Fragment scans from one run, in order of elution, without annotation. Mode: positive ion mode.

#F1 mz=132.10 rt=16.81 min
55.9348; 5
61.9273; 6
62.9292; 100
72.9283; 11
88.9409; 5
90.9032; 52
102.9535; 12
103.9537; 39

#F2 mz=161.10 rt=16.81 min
57.9400; 29
67.0567; 39
77.0380; 51
84.9584; 27
91.0499; 28
103.0559; 10
105.0731; 61
128.9650; 44
133.0670; 100
133.0987; 33
146.0901; 35

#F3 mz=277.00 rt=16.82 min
57.0691; 14
81.0696; 9
171.0336; 25
173.0466; 100
199.0228; 27
235.8447; 88
236.1559; 15
259.1219; 46

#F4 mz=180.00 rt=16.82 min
180.0701; 60
180.1009; 100
180.1720; 40

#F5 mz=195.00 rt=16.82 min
51.0215; 21
65.0376; 10
67.0509; 9
77.0373; 29
89.0548; 22
93.0324; 6
95.0482; 93
105.0732; 6
117.0709; 2
121.0272; 68
123.0821; 11
133.0873; 2
139.0370; 22
149.0590; 39
167.0691; 100
177.1297; 8

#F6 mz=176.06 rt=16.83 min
78.0429; 23
92.9040; 8
92.9098; 25
93.8977; 33
101.0594; 26
130.0676; 10
134.9267; 100
144.0862; 41
146.1019; 10
160.1100; 44

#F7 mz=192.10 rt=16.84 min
105.0658; 20
105.9539; 100

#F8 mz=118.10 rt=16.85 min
55.9335; 9
57.9322; 4
58.0655; 100
59.0722; 27
59.9297; 21
61.9281; 17
72.9361; 29
76.9330; 24
89.9293; 12

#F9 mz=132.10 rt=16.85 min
51.9422; 6
55.9337; 7
57.9343; 4
61.9276; 13
62.9293; 100
63.9291; 6
90.9061; 32
103.9578; 38

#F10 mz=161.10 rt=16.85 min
77.0355; 73
84.9569; 61
103.0572; 11
115.0558; 36
117.0700; 24
128.0519; 13
131.0595; 38
133.0546; 13
133.0661; 77
145.0528; 13
145.0791; 27
146.0891; 27
161.0971; 100

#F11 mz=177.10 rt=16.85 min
57.9327; 9
58.9405; 3
59.9296; 16
65.0386; 5
94.8985; 69
100.9594; 4
115.0521; 8
121.0349; 2
121.0990; 5
121.1064; 6
130.9715; 9
131.0773; 6
135.9262; 100
149.0232; 29

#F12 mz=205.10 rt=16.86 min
55.0527; 75
59.0457; 34
67.0554; 46
72.9345; 10
91.0565; 11
95.0870; 66
103.0565; 45
117.9595; 55
123.0798; 100
146.9682; 75
149.0288; 27
177.1249; 30

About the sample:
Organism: Mus musculus
Instrument: ABI Sciex 5600 TripleTOF
Preparation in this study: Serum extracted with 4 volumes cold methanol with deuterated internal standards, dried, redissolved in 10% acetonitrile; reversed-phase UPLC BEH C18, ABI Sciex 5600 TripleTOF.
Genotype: wild type
Treatment: untreated control
Material: serum
Sample: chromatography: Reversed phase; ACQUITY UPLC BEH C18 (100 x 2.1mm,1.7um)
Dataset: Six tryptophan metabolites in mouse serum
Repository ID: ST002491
